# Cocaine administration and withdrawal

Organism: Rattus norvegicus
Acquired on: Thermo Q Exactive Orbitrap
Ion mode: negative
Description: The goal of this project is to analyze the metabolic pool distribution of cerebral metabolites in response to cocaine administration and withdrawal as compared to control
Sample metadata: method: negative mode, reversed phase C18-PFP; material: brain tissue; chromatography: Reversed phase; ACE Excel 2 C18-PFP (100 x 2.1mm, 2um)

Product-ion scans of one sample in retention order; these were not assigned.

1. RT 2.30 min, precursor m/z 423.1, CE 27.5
217.0 999
218.0 77
261.0 58
379.0 318

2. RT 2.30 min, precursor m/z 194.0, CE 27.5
122.9 738
135.0 144
194.0 999

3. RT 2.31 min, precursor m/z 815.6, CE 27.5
426.2 47
775.6 144
784.7 999
785.5 141
788.4 52
789.1 115
791.8 47
793.3 165
794.0 144
797.6 902
798.4 154
806.6 515

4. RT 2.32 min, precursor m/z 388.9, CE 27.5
194.1 999

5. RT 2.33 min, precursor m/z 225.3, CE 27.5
81.0 143
83.0 999
84.0 74
124.9 94
143.1 376
181.0 76
207.1 722
208.2 118
209.1 239
210.1 53

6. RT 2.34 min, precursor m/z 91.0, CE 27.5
59.0 57
71.0 87
88.9 44
91.0 999

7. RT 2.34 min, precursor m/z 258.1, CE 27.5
178.1 53
199.0 999
240.1 114

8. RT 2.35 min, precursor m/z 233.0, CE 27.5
162.0 999
163.1 124
204.1 48
216.0 106

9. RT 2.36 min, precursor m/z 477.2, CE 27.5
377.1 999
378.2 132

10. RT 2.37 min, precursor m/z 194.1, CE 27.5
121.8 77
123.0 999
124.1 61
135.0 225
194.1 681

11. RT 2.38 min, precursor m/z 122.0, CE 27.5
77.1 6
78.0 119
121.9 999

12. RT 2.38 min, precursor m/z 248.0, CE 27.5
134.0 153
203.9 999

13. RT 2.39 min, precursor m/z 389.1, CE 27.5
233.1 291
234.1 48
245.1 59
248.2 43
263.1 290
264.2 40
265.0 111
277.0 143
289.1 106
307.0 999
308.1 184
309.2 939
310.2 180

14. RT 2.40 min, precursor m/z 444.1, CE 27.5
192.0 240
207.1 95
383.0 330
400.2 999
426.5 57
427.2 590

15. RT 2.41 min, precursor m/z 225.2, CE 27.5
80.9 135
83.0 999
84.0 51
125.0 81
142.9 265
192.0 59
207.1 567
208.2 72
209.1 70

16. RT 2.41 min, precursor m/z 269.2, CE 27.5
113.0 51
131.0 409
181.0 40
194.0 109
207.1 68
225.0 381
226.1 41
251.1 999
252.1 75
255.0 140

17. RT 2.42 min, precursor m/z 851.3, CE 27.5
426.3 42
499.1 151
517.3 54
579.1 43
719.1 53
741.1 244
742.0 44
750.1 86
811.2 89
820.2 999
821.1 151
829.2 330
830.2 56
833.0 387
833.7 484
842.0 378

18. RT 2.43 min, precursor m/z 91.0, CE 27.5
59.0 53
71.0 75
88.9 28
91.0 999

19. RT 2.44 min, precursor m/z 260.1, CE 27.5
131.1 999

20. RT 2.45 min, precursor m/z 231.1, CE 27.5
74.0 799
155.9 999
156.9 64
188.2 52

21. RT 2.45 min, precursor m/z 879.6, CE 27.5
446.2 45
554.4 104
839.6 185
848.7 942
849.6 327
852.7 145
857.3 138
858.0 207
861.7 999
862.6 219
870.6 217

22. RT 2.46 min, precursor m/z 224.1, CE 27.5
192.0 999

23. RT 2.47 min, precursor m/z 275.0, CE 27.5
109.0 114
127.1 999
128.0 49
147.0 129
230.1 107
231.2 164

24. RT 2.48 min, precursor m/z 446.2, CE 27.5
334.2 75
364.1 120
366.1 999
367.1 172

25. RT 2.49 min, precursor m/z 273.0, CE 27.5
229.0 999

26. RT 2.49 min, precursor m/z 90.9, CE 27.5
59.0 90
71.0 85
89.0 73
91.0 999

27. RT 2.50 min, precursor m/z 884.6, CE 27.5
755.4 62
756.2 42
764.6 618
765.5 87
773.4 999
774.0 941
865.3 41
866.1 57
867.0 64

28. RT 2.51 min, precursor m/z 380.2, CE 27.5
363.1 999
364.1 113

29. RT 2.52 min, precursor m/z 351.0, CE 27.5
263.1 230
264.2 49
289.1 122
307.0 999
308.2 149
333.0 186

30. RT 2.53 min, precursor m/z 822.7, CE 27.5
426.4 48
782.6 83
791.7 999
792.5 150
795.5 49
796.2 89
800.7 218
801.6 52
804.4 443
805.1 491
813.6 453

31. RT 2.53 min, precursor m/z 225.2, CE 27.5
80.9 137
82.9 999
84.0 43
125.0 115
143.0 261
180.9 54
192.0 56
207.1 505
208.4 92
209.1 72

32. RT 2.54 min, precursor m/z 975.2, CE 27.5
717.8 89
768.0 40
810.6 51
867.4 45
884.9 41
889.3 47
892.9 84
901.7 754
902.8 225
910.7 999
911.7 206
929.7 50
931.5 90
944.3 103
948.2 92
949.1 50
951.5 137
953.8 50
957.0 154
957.9 255
959.0 99

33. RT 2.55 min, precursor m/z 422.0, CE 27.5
334.1 63
378.1 339
405.0 999

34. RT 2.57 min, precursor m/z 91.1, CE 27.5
59.0 63
70.9 89
88.9 33
91.0 999

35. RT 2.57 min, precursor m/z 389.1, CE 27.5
162.0 101
165.1 85
195.0 999
196.0 88
231.0 45
233.1 254
248.1 44
263.0 525
263.9 89
265.2 293
266.2 47
302.2 131
306.9 181
309.1 484
310.1 88
344.0 90
345.1 109
370.2 133
374.3 42

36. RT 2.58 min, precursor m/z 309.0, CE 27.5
265.1 999

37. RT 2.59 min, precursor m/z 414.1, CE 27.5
190.0 139
341.1 425
353.2 260
396.2 258
397.1 999

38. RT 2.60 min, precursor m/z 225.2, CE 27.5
81.0 143
83.0 999
125.0 69
143.0 209
207.1 496
208.2 78
209.0 216

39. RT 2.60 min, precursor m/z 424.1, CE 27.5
379.1 190
406.0 555
407.0 999

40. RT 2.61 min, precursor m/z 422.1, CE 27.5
334.1 65
378.0 353
405.0 999

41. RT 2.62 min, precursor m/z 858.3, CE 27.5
426.3 42
517.3 61
726.1 56
747.8 119
748.6 201
757.1 136
818.2 148
819.0 55
827.0 924
827.7 999
831.3 51
834.2 63
836.2 368
837.0 66
840.2 981
841.0 222
849.1 507

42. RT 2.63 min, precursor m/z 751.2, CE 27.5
377.0 88
407.1 132
408.3 49
474.2 135
504.1 775
505.2 218
604.1 50
710.7 58
711.7 56
720.0 409
720.8 167
727.2 135
729.0 204
729.9 41
733.0 906
733.9 266
734.8 70
736.1 81
742.0 999
743.1 48

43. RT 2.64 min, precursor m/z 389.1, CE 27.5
195.0 40
245.2 70
248.1 67
263.1 325
264.1 49
289.1 149
307.1 999
308.1 161
309.1 48

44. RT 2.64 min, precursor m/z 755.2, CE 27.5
711.1 164
718.1 78
733.1 999
734.0 124
740.1 300

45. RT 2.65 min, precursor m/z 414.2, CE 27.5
190.0 221
293.1 54
294.1 60
334.2 61
338.1 42
341.1 502
342.1 49
353.1 294
354.1 71
355.0 68
396.4 310
397.1 999
398.2 119

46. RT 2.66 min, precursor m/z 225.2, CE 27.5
80.9 154
82.9 999
125.0 96
143.0 252
207.0 593
208.0 61
209.0 147

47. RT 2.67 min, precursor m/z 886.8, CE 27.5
554.4 64
846.8 152
847.5 46
855.7 999
856.5 218
859.6 85
860.5 45
862.8 72
864.4 151
865.2 128
868.7 848
869.6 175
877.6 289

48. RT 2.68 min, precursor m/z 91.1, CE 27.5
59.0 84
70.9 112
89.0 40
90.9 999

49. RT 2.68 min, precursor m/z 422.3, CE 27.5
334.2 67
377.2 105
378.1 302
379.2 67
405.0 999
406.2 170

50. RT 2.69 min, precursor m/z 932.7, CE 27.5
680.3 73
740.8 97
741.8 62
834.2 43
878.5 68
893.3 46
900.3 71
901.7 999
902.7 351
910.4 149
911.4 207
912.0 147
914.7 671
915.6 147
917.5 43
923.6 112

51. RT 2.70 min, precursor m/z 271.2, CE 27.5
112.9 114
130.9 999
196.0 519
197.1 141
209.1 131
227.1 299
253.1 142

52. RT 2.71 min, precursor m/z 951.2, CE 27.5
897.6 52
907.1 46
919.0 139
920.2 197
929.2 999
930.2 287
933.4 54
934.4 65

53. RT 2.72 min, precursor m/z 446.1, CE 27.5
334.1 67
364.2 141
366.1 999
367.1 172

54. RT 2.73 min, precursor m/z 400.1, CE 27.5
190.0 90
192.1 364
207.0 158
383.0 999

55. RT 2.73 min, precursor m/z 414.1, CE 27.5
338.1 361
355.0 999
396.2 62

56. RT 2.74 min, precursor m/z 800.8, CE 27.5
383.1 129
400.1 999
414.0 65

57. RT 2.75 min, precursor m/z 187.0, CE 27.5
79.9 264
80.9 250
107.0 435
108.0 18
186.9 999

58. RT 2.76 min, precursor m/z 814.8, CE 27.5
337.9 303
355.2 75
383.0 158
397.0 50
400.2 818
401.4 46
414.1 999
436.1 81
711.3 51
725.1 89
734.7 43
759.5 119
796.1 134
797.3 88
798.1 117
798.8 117
799.5 82
804.7 63

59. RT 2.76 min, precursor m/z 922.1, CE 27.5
400.2 55
520.1 71
554.3 66
790.1 45
812.0 129
812.9 71
820.9 51
821.9 41
823.2 125
869.5 43
882.0 46
882.7 84
891.1 999
892.0 252
898.3 58
899.8 186
900.6 115
904.3 753
905.1 174
913.1 87

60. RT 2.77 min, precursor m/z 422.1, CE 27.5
405.1 999
406.2 121
